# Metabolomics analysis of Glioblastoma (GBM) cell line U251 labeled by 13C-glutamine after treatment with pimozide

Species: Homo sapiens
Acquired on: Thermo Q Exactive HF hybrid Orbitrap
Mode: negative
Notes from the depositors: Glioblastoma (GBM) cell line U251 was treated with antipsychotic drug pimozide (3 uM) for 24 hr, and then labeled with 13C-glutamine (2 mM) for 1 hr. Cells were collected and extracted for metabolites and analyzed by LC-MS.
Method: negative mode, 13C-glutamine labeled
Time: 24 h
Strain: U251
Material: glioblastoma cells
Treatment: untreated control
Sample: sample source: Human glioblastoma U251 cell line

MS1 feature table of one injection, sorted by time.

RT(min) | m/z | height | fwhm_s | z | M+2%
1.24 | 343.091 | 2.9e5 | 2 | - | -
1.24 | 409.899 | 2.8e5 | 1 | - | -
1.24 | 157.863 | 2.7e5 | 1 | - | -
1.24 | 323.954 | 2.4e5 | 2 | - | -
1.24 | 411.896 | 2.4e5 | 1 | - | -
1.24 | 329.959 | 2.4e5 | 1 | - | -
1.24 | 502.633 | 2.4e5 | 3 | - | -
1.24 | 382.721 | 2.3e5 | 1 | - | -
1.25 | 205.840 | 1.1e6 | 3 | - | -
1.25 | 207.837 | 1.0e6 | 3 | - | -
1.25 | 330.754 | 4.6e5 | 4 | - | -
1.25 | 209.834 | 3.5e5 | 2 | - | -
1.25 | 353.938 | 3.4e5 | 1 | - | -
1.25 | 360.970 | 3.2e5 | 1 | - | -
1.25 | 220.871 | 3.1e5 | 2 | - | -
1.25 | 156.916 | 3.1e5 | 5 | - | -
1.25 | 386.762 | 2.8e5 | 4 | - | -
1.25 | 274.791 | 2.1e5 | 1 | - | -
1.25 | 162.912 | 1.8e5 | 2 | - | -
1.25 | 157.872 | 1.1e6 | 2 | - | -
1.25 | 160.916 | 3.0e5 | 2 | - | -
1.26 | 75.009 | 1.0e6 | 3 | - | -
1.26 | 276.833 | 2.3e5 | 3 | - | -
1.26 | 159.869 | 2.7e5 | 1 | - | -
1.26 | 291.083 | 5.8e5 | 4 | - | -
1.26 | 307.932 | 2.1e5 | 1 | - | -
1.26 | 249.973 | 2.0e5 | 2 | - | -
1.26 | 241.926 | 1.8e5 | 1 | - | -
1.26 | 359.061 | 1.8e5 | 1 | - | -
1.27 | 198.049 | 1.1e6 | 2 | - | -
1.27 | 413.025 | 6.6e5 | 1 | - | -
1.27 | 285.998 | 2.2e5 | 1 | - | -
1.27 | 457.829 | 2.1e5 | 1 | - | -
1.27 | 474.978 | 2.1e5 | 1 | - | -
1.27 | 475.025 | 2.0e5 | 1 | - | -
1.27 | 170.944 | 2.0e5 | 1 | - | -
1.27 | 223.997 | 2.0e5 | 1 | - | -
1.27 | 532.937 | 1.9e5 | 1 | - | -
1.27 | 239.928 | 1.9e5 | 1 | - | -
1.27 | 345.953 | 1.9e5 | 1 | - | -
1.27 | 355.888 | 1.8e5 | 0 | - | -
1.27 | 114.056 | 1.4e6 | 3 | - | -
1.27 | 297.108 | 1.3e6 | 1 | - | -
1.27 | 245.979 | 1.2e6 | 2 | - | -
1.27 | 355.067 | 1.2e6 | 1 | 1 | 65
1.27 | 233.078 | 1.2e6 | 3 | - | -
1.27 | 247.976 | 9.0e5 | 2 | - | -
1.27 | 281.956 | 7.8e5 | 1 | - | -
1.27 | 283.953 | 7.4e5 | 1 | - | -
1.27 | 415.022 | 7.3e5 | 1 | - | -
1.27 | 303.938 | 6.8e5 | 2 | - | -
1.27 | 305.935 | 6.5e5 | 2 | - | -
1.27 | 119.073 | 5.0e5 | 2 | - | -
1.27 | 339.914 | 4.6e5 | 1 | - | -
1.27 | 299.105 | 4.1e5 | 1 | - | -
1.27 | 472.981 | 4.1e5 | 1 | - | -
1.27 | 470.984 | 3.5e5 | 1 | - | -
1.27 | 343.909 | 3.2e5 | 1 | - | -
1.27 | 285.950 | 2.9e5 | 1 | - | -
1.27 | 417.020 | 2.6e5 | 1 | - | -
1.27 | 343.956 | 2.2e5 | 1 | - | -
1.27 | 357.886 | 2.1e5 | 1 | - | -
1.27 | 345.002 | 2.1e5 | 1 | - | -
1.27 | 544.095 | 2.1e5 | 1 | - | -
1.27 | 546.092 | 2.0e5 | 1 | - | -
1.27 | 459.827 | 1.7e5 | 2 | - | -
1.27 | 377.049 | 1.7e5 | 1 | - | -
1.27 | 261.953 | 1.7e5 | 1 | - | -
1.27 | 203.994 | 1.7e5 | 2 | - | -
1.27 | 363.894 | 1.6e5 | 1 | - | -
1.27 | 341.911 | 5.9e5 | 2 | - | -
1.27 | 530.939 | 3.1e5 | 1 | - | -
1.27 | 216.822 | 2.9e5 | 1 | - | -
1.27 | 307.979 | 2.5e5 | 1 | - | -
1.27 | 224.808 | 2.3e5 | 1 | - | -
1.27 | 145.999 | 2.1e5 | 1 | - | -
1.27 | 399.057 | 2.0e5 | 1 | - | -
1.27 | 401.915 | 2.0e5 | 1 | - | -
1.27 | 182.874 | 1.6e5 | 1 | - | -
1.27 | 222.811 | 1.5e6 | 2 | - | -
1.27 | 250.021 | 1.9e5 | 2 | - | -
1.27 | 180.879 | 1.4e6 | 2 | - | -
1.27 | 241.823 | 7.4e5 | 1 | - | -
1.27 | 115.934 | 6.1e5 | 2 | - | -
1.27 | 243.820 | 4.9e5 | 1 | - | -
1.27 | 215.010 | 3.7e5 | 311 | - | -
1.27 | 112.052 | 2.9e5 | 2 | - | -
1.27 | 117.931 | 1.8e5 | 1 | - | -
1.27 | 523.076 | 1.6e5 | 2 | - | -
1.27 | 361.897 | 1.6e5 | 1 | - | -
1.28 | 184.849 | 2.5e5 | 2 | - | -
1.28 | 206.854 | 8.4e5 | 1 | - | -
1.28 | 181.853 | 5.1e5 | 3 | - | -
1.28 | 185.057 | 2.8e5 | 3 | - | -
1.28 | 214.003 | 2.0e5 | 1 | - | -
1.28 | 817.087 | 2.6e5 | 1 | - | -
1.28 | 759.127 | 1.4e6 | 2 | 1 | 4
1.28 | 687.017 | 7.4e5 | 3 | - | -
1.28 | 693.591 | 5.8e5 | 2 | 2 | -
1.29 | 722.571 | 3.3e5 | 2 | 2 | -
1.29 | 213.010 | 2.8e5 | 1 | - | -
1.29 | 90.019 | 1.5e5 | 2 | - | -
1.29 | 269.054 | 5.7e5 | 2 | - | -
1.29 | 566.501 | 1.9e5 | 3 | - | -
1.29 | 231.996 | 1.7e5 | 1 | - | -
1.29 | 219.098 | 1.4e6 | 2 | 1 | -
1.29 | 630.062 | 9.6e5 | 3 | 1 | -
1.29 | 208.084 | 5.8e5 | 2 | - | -
1.29 | 726.032 | 4.8e5 | 3 | 1 | -
1.29 | 261.025 | 4.2e5 | 3 | - | -
1.29 | 159.078 | 4.1e5 | 2 | - | -
1.29 | 179.056 | 3.9e5 | 3 | - | -
1.29 | 658.536 | 3.1e5 | 2 | 2 | -
1.29 | 260.088 | 3.1e5 | 2 | - | -
1.29 | 271.052 | 2.4e5 | 1 | - | -
1.29 | 665.023 | 2.2e5 | 3 | - | -
1.29 | 633.034 | 2.0e5 | 1 | - | -
1.29 | 159.049 | 1.9e5 | 2 | - | -
1.29 | 178.061 | 1.5e5 | 2 | - | -
1.29 | 116.072 | 9.6e5 | 2 | - | -
1.29 | 636.044 | 6.2e5 | 2 | 2 | -
1.29 | 204.071 | 4.7e5 | 2 | 1 | -
1.29 | 163.025 | 2.9e5 | 2 | - | -
1.29 | 138.971 | 1.6e5 | 1 | - | -
1.30 | 182.044 | 1.4e6 | 3 | 1 | -
1.30 | 657.036 | 1.1e6 | 3 | 2 | -
1.30 | 644.030 | 6.8e5 | 3 | - | -
1.30 | 719.582 | 2.6e5 | 1 | - | -
1.30 | 98.061 | 1.8e5 | 1 | - | -
1.30 | 258.038 | 3.2e5 | 2 | - | -
1.30 | 191.020 | 2.1e5 | 2 | - | -
1.30 | 696.042 | 2.1e5 | 3 | - | -
1.30 | 299.958 | 1.9e5 | 3 | - | -
1.30 | 302.533 | 1.7e5 | 2 | - | -
1.30 | 240.002 | 1.4e6 | 3 | - | -
1.30 | 196.038 | 7.3e5 | 2 | - | -
1.30 | 658.036 | 6.2e5 | 2 | - | -
1.30 | 701.989 | 2.9e5 | 3 | - | -
1.30 | 198.036 | 2.8e5 | 2 | - | -
1.30 | 280.020 | 2.1e5 | 1 | - | -
1.30 | 255.976 | 2.1e5 | 2 | - | -
1.30 | 135.971 | 1.6e5 | 1 | - | -
1.30 | 688.015 | 1.0e6 | 3 | 1 | -
1.30 | 234.015 | 9.9e5 | 4 | - | -
1.30 | 222.044 | 5.2e5 | 2 | - | -
1.30 | 241.999 | 4.7e5 | 3 | - | -
1.30 | 748.016 | 4.2e5 | 3 | - | -
1.30 | 236.012 | 3.4e5 | 3 | - | -
1.30 | 297.960 | 3.0e5 | 3 | - | -
1.30 | 275.978 | 1.8e5 | 1 | - | -
1.30 | 666.022 | 1.8e5 | 1 | - | -
1.30 | 686.516 | 1.7e5 | 2 | - | -
1.30 | 165.040 | 1.7e5 | 2 | - | -
1.30 | 717.003 | 1.6e5 | 1 | - | -
1.30 | 639.049 | 1.6e5 | 2 | - | -
1.30 | 789.124 | 1.6e5 | 1 | - | -
1.30 | 688.533 | 1.6e5 | 2 | - | -
1.31 | 629.561 | 4.2e5 | 2 | - | -
1.31 | 208.013 | 1.5e5 | 1 | - | -
1.31 | 228.010 | 8.1e5 | 2 | - | -
1.31 | 230.007 | 3.5e5 | 1 | - | -
1.31 | 715.995 | 1.5e5 | 3 | - | -
1.31 | 743.973 | 4.1e5 | 4 | 1 | 70
1.31 | 237.061 | 2.4e5 | 1 | - | -
1.32 | 299.098 | 2.4e5 | 1 | - | -
1.32 | 251.988 | 2.2e5 | 1 | - | -
1.32 | 249.992 | 4.6e5 | 2 | - | -
1.32 | 173.039 | 3.9e5 | 1 | - | -
1.32 | 200.000 | 2.5e5 | 1 | - | -
1.32 | 167.989 | 2.3e5 | 1 | - | -
1.32 | 202.072 | 2.3e5 | 1 | - | -
1.32 | 191.105 | 1.2e6 | 2 | - | -
1.32 | 171.043 | 1.2e6 | 1 | - | -
1.32 | 279.121 | 5.2e5 | 1 | - | -
1.32 | 189.971 | 4.7e5 | 1 | - | -
1.32 | 225.986 | 4.5e5 | 3 | - | -
1.32 | 284.138 | 4.5e5 | 1 | - | -
1.32 | 181.072 | 3.6e5 | 2 | - | -
1.32 | 272.842 | 3.1e5 | 2 | - | -
1.32 | 330.801 | 2.0e5 | 2 | - | -
1.32 | 325.946 | 1.7e5 | 1 | - | -
1.32 | 225.061 | 5.7e5 | 26 | - | -
1.32 | 212.839 | 5.2e5 | 3 | - | -
1.32 | 255.996 | 3.7e5 | 4 | - | -
1.32 | 286.772 | 2.8e5 | 2 | - | -
1.32 | 125.873 | 2.7e5 | 3 | - | -
1.33 | 282.777 | 2.2e5 | 2 | - | -
1.33 | 127.870 | 1.5e5 | 1 | - | -
1.33 | 284.775 | 3.6e5 | 2 | - | -
1.33 | 324.762 | 1.8e5 | 2 | - | -
1.33 | 268.801 | 1.5e6 | 2 | - | -
1.33 | 270.798 | 1.0e6 | 2 | - | -
1.33 | 266.804 | 9.3e5 | 2 | - | -
1.33 | 208.845 | 6.9e5 | 3 | - | -
1.33 | 207.837 | 5.5e5 | 2 | - | -
1.33 | 272.795 | 3.2e5 | 2 | - | -
1.33 | 233.000 | 1.8e5 | 2 | - | -
1.33 | 187.861 | 1.6e5 | 2 | - | -
1.33 | 250.860 | 1.5e5 | 2 | - | -
1.33 | 328.804 | 1.5e5 | 1 | - | -
1.33 | 193.816 | 8.8e5 | 2 | - | -
1.33 | 270.845 | 3.4e5 | 3 | - | -
1.33 | 328.756 | 2.8e5 | 2 | - | -
1.33 | 200.805 | 2.2e5 | 2 | - | -
1.33 | 275.054 | 2.1e5 | 2 | - | -
1.33 | 203.799 | 2.1e5 | 1 | - | -
1.33 | 265.995 | 2.0e5 | 2 | - | -
1.34 | 218.817 | 1.6e6 | 1 | - | -
1.34 | 220.814 | 1.5e6 | 1 | - | -
1.34 | 205.840 | 5.9e5 | 2 | - | -
1.34 | 222.811 | 5.0e5 | 2 | - | -
1.34 | 326.759 | 3.3e5 | 2 | - | -
1.34 | 160.915 | 2.1e5 | 3 | - | -
1.34 | 219.050 | 1.6e5 | 2 | - | -
1.34 | 241.823 | 1.6e5 | 1 | - | -
1.34 | 164.957 | 4.4e5 | 25 | - | -
1.34 | 118.931 | 3.0e5 | 13 | - | -
1.34 | 278.829 | 1.9e5 | 2 | - | -
1.34 | 209.834 | 1.8e5 | 2 | - | -
1.34 | 276.832 | 1.7e5 | 1 | - | -
1.34 | 162.912 | 1.7e5 | 1 | - | -
1.34 | 228.903 | 1.6e5 | 2 | - | -
1.35 | 589.002 | 5.2e5 | 2 | 1 | -
1.35 | 579.023 | 2.9e5 | 4 | - | -
1.35 | 659.040 | 2.2e5 | 2 | - | -
1.35 | 589.506 | 1.8e5 | 2 | 2 | -
1.35 | 294.049 | 1.6e5 | 1 | - | -
1.35 | 335.050 | 1.2e6 | 1 | 1 | 64
1.35 | 578.013 | 9.0e5 | 2 | 2 | -
1.35 | 153.982 | 7.3e5 | 4 | - | -
1.35 | 247.093 | 5.8e5 | 1 | - | -
1.35 | 134.865 | 5.7e5 | 13 | - | -
1.35 | 465.981 | 5.5e5 | 2 | - | -
1.35 | 180.981 | 5.4e5 | 1 | - | -
1.35 | 210.992 | 3.9e5 | 3 | - | -
1.35 | 98.956 | 3.1e5 | 13 | - | -
1.35 | 475.125 | 1.9e5 | 1 | - | -
1.35 | 202.072 | 1.8e5 | 2 | - | -
1.35 | 222.044 | 1.8e5 | 3 | - | -
1.35 | 252.110 | 1.7e5 | 1 | - | -
1.35 | 617.985 | 1.7e5 | 1 | - | -
1.35 | 212.033 | 1.5e5 | 1 | - | -
1.35 | 450.967 | 1.5e5 | 1 | - | -
1.35 | 149.046 | 1.3e6 | 1 | 1 | -
1.35 | 177.034 | 4.9e5 | 1 | - | -
1.35 | 145.014 | 4.1e5 | 2 | - | -
1.35 | 127.026 | 2.5e5 | 1 | - | -
1.35 | 172.831 | 2.3e5 | 10 | - | -
1.35 | 108.996 | 1.8e5 | 2 | - | -
1.35 | 503.959 | 4.0e5 | 6 | - | -
1.35 | 213.008 | 2.1e5 | 2 | - | -
1.35 | 147.030 | 1.6e6 | 2 | 1 | -
1.35 | 198.017 | 1.2e6 | 2 | - | -
1.35 | 199.049 | 5.0e5 | 2 | - | -
1.35 | 136.863 | 2.1e5 | 11 | - | -
1.35 | 233.026 | 1.8e5 | 1 | - | -
1.35 | 660.026 | 1.8e5 | 1 | - | -
1.36 | 132.868 | 5.5e5 | 13 | - | -
1.36 | 129.019 | 4.1e5 | 2 | - | -
1.36 | 538.437 | 2.6e5 | 4 | - | -
1.36 | 217.083 | 1.4e6 | 3 | 1 | -
1.36 | 152.986 | 1.2e6 | 2 | - | -
1.36 | 261.072 | 5.4e5 | 2 | - | -
1.36 | 200.014 | 4.0e5 | 2 | - | -
1.36 | 168.981 | 2.6e5 | 4 | - | -
1.36 | 770.094 | 2.0e5 | 2 | - | -
1.36 | 243.062 | 1.9e5 | 2 | - | -
1.36 | 515.964 | 2.1e5 | 5 | - | -
1.37 | 135.030 | 9.2e5 | 6 | - | -
1.37 | 516.457 | 8.4e5 | 4 | - | -
1.37 | 233.077 | 6.9e5 | 3 | - | -
1.37 | 487.978 | 5.9e5 | 4 | - | -
1.37 | 527.448 | 5.7e5 | 4 | - | -
1.37 | 136.991 | 3.7e5 | 2 | - | -
1.37 | 485.971 | 3.4e5 | 4 | - | -
1.37 | 130.999 | 2.6e5 | 2 | - | -
1.37 | 562.903 | 2.1e5 | 5 | - | -
1.37 | 814.442 | 1.7e5 | 4 | - | -
1.37 | 521.434 | 1.6e5 | 2 | - | -
1.37 | 520.924 | 2.4e5 | 1 | - | -
1.37 | 218.066 | 1.7e5 | 10 | - | -
1.37 | 557.940 | 3.6e5 | 5 | - | -
1.37 | 792.459 | 2.9e5 | 4 | - | -
1.37 | 516.961 | 2.4e5 | 4 | - | -
1.37 | 536.459 | 2.1e5 | 4 | - | -
1.37 | 781.466 | 2.1e5 | 4 | - | -
1.37 | 426.022 | 2.0e5 | 5 | - | -
1.37 | 547.450 | 1.7e5 | 4 | - | -
1.37 | 138.971 | 2.9e5 | 4 | - | -
1.37 | 554.931 | 2.5e5 | 5 | - | -
1.37 | 186.036 | 2.4e5 | 4 | - | -
1.37 | 279.450 | 2.0e5 | 3 | - | -
1.37 | 605.913 | 1.8e5 | 4 | - | -
1.38 | 543.941 | 1.6e6 | 6 | 1 | 11
1.38 | 190.018 | 1.3e6 | 7 | - | -
1.38 | 245.043 | 1.2e6 | 3 | - | -
1.38 | 170.997 | 8.9e5 | 4 | - | -
1.38 | 166.975 | 8.7e5 | 4 | - | -
1.38 | 88.988 | 7.8e5 | 5 | - | -
1.38 | 309.102 | 7.2e5 | 4 | - | -
1.38 | 184.038 | 6.8e5 | 4 | - | -
1.38 | 291.083 | 5.0e5 | 2 | - | -
1.38 | 344.075 | 4.4e5 | 4 | 1 | 34
1.38 | 586.929 | 4.2e5 | 6 | - | -
1.38 | 601.903 | 3.7e5 | 7 | 1 | -
1.38 | 484.965 | 3.4e5 | 4 | - | -
1.38 | 595.885 | 3.0e5 | 5 | - | -
1.38 | 526.923 | 2.3e5 | 4 | - | -
1.38 | 98.025 | 1.8e5 | 6 | - | -
1.38 | 579.931 | 1.7e5 | 5 | - | -
1.38 | 117.019 | 1.5e5 | 9 | - | -
1.38 | 625.945 | 7.1e5 | 5 | - | -
1.38 | 521.981 | 2.9e5 | 6 | - | -
1.38 | 520.929 | 2.7e5 | 5 | - | -
1.38 | 165.040 | 2.0e5 | 5 | - | -
1.38 | 524.444 | 2.0e5 | 1 | - | -
1.38 | 252.054 | 1.9e5 | 2 | - | -
1.38 | 527.003 | 1.6e5 | 2 | - | -
1.38 | 237.061 | 1.4e6 | 2 | 1 | -
1.38 | 498.507 | 4.9e5 | 2 | 2 | -
1.38 | 550.452 | 4.1e5 | 5 | 2 | -
1.38 | 179.056 | 3.3e5 | 5 | - | -
1.38 | 230.007 | 1.7e5 | 4 | - | -
1.38 | 539.462 | 7.7e5 | 5 | 2 | -
1.38 | 508.994 | 3.7e5 | 5 | 2 | -
1.39 | 451.122 | 2.1e5 | 2 | - | -
1.39 | 501.015 | 1.6e5 | 2 | - | -
1.39 | 474.061 | 1.5e5 | 1 | - | -
1.39 | 452.079 | 7.7e5 | 2 | 1 | 6
1.39 | 338.988 | 7.1e5 | 27 | 1 | -
1.39 | 469.043 | 5.2e5 | 2 | 1 | -
1.39 | 532.948 | 5.1e5 | 4 | 2 | -
1.39 | 565.928 | 2.3e5 | 6 | - | -
1.39 | 193.036 | 2.2e5 | 6 | - | -
1.39 | 523.054 | 1.8e5 | 1 | - | -
1.39 | 603.903 | 1.7e5 | 5 | - | -
1.39 | 528.471 | 1.4e6 | 5 | 1 | -
1.39 | 587.922 | 8.8e5 | 6 | 1 | -
1.39 | 546.947 | 6.2e5 | 5 | - | -
1.39 | 598.939 | 2.7e5 | 6 | - | -
1.39 | 212.023 | 2.4e5 | 3 | - | -
1.39 | 595.955 | 2.1e5 | 5 | - | -
1.39 | 240.037 | 1.9e5 | 1 | - | -
1.39 | 752.007 | 1.9e5 | 2 | - | -
1.39 | 258.005 | 1.8e5 | 2 | - | -
1.39 | 463.035 | 1.7e5 | 2 | - | -
1.39 | 607.911 | 1.1e6 | 7 | 1 | 39
1.39 | 535.957 | 7.8e5 | 5 | 1 | -
1.39 | 391.050 | 5.6e5 | 2 | - | -
1.39 | 647.927 | 4.6e5 | 5 | - | -
1.39 | 578.932 | 4.2e5 | 6 | - | -
1.39 | 511.005 | 3.0e5 | 5 | 1 | -
1.39 | 253.049 | 3.0e5 | 2 | - | -
1.39 | 803.449 | 2.7e5 | 4 | - | -
1.39 | 741.016 | 2.5e5 | 2 | - | -
1.39 | 149.987 | 2.4e5 | 2 | - | -
1.39 | 544.440 | 2.2e5 | 2 | - | -
1.39 | 116.035 | 1.7e5 | 2 | - | -
1.39 | 576.959 | 1.6e5 | 4 | - | -
1.39 | 487.516 | 1.5e5 | 2 | - | -
1.39 | 207.015 | 2.6e5 | 4 | - | -
1.39 | 623.885 | 2.0e5 | 7 | - | -
1.40 | 603.961 | 2.3e5 | 5 | - | -
1.40 | 408.014 | 1.6e5 | 2 | - | -
1.40 | 290.087 | 1.5e6 | 2 | - | -
1.40 | 410.221 | 1.5e5 | 2 | - | -
1.40 | 532.445 | 3.4e5 | 9 | - | -
1.40 | 388.030 | 1.7e5 | 2 | - | -
1.40 | 543.435 | 2.0e5 | 5 | - | -
1.40 | 258.074 | 1.7e5 | 2 | - | -
1.41 | 357.103 | 3.3e5 | 2 | - | -
1.41 | 133.014 | 1.2e6 | 2 | - | -
1.41 | 102.020 | 3.0e5 | 2 | - | -
1.41 | 143.046 | 1.8e5 | 2 | - | -
1.42 | 196.976 | 1.1e6 | 3 | - | -
1.42 | 274.104 | 3.8e5 | 2 | - | -
1.42 | 284.137 | 1.6e5 | 2 | - | -
1.42 | 665.869 | 3.0e5 | 8 | - | -
1.43 | 90.019 | 2.0e5 | 4 | - | -
1.44 | 140.996 | 3.1e5 | 4 | - | -
1.44 | 667.866 | 2.2e5 | 7 | - | -
1.44 | 83.025 | 1.5e5 | 12 | - | -
1.44 | 144.967 | 4.7e5 | 5 | - | -
1.45 | 105.019 | 5.5e5 | 4 | - | -
1.45 | 283.054 | 2.1e5 | 2 | - | -
1.45 | 261.072 | 1.6e6 | 2 | 1 | -
1.45 | 194.997 | 3.1e5 | 2 | - | -
1.45 | 154.996 | 2.7e5 | 4 | - | -
1.45 | 240.027 | 1.8e5 | 1 | 1 | 39
1.45 | 146.964 | 1.7e5 | 4 | - | -
1.45 | 247.093 | 1.3e6 | 2 | 1 | -
1.45 | 168.836 | 2.0e5 | 7 | - | -
1.45 | 252.110 | 1.9e5 | 1 | - | -
1.45 | 170.833 | 3.0e5 | 10 | - | -
1.45 | 219.062 | 2.6e5 | 2 | - | -
1.45 | 288.858 | 1.5e5 | 5 | - | -
1.46 | 193.084 | 2.4e5 | 2 | - | -
1.46 | 145.062 | 2.7e5 | 4 | - | -
1.46 | 119.947 | 1.7e5 | 6 | - | -
1.46 | 284.774 | 1.6e5 | 5 | - | -
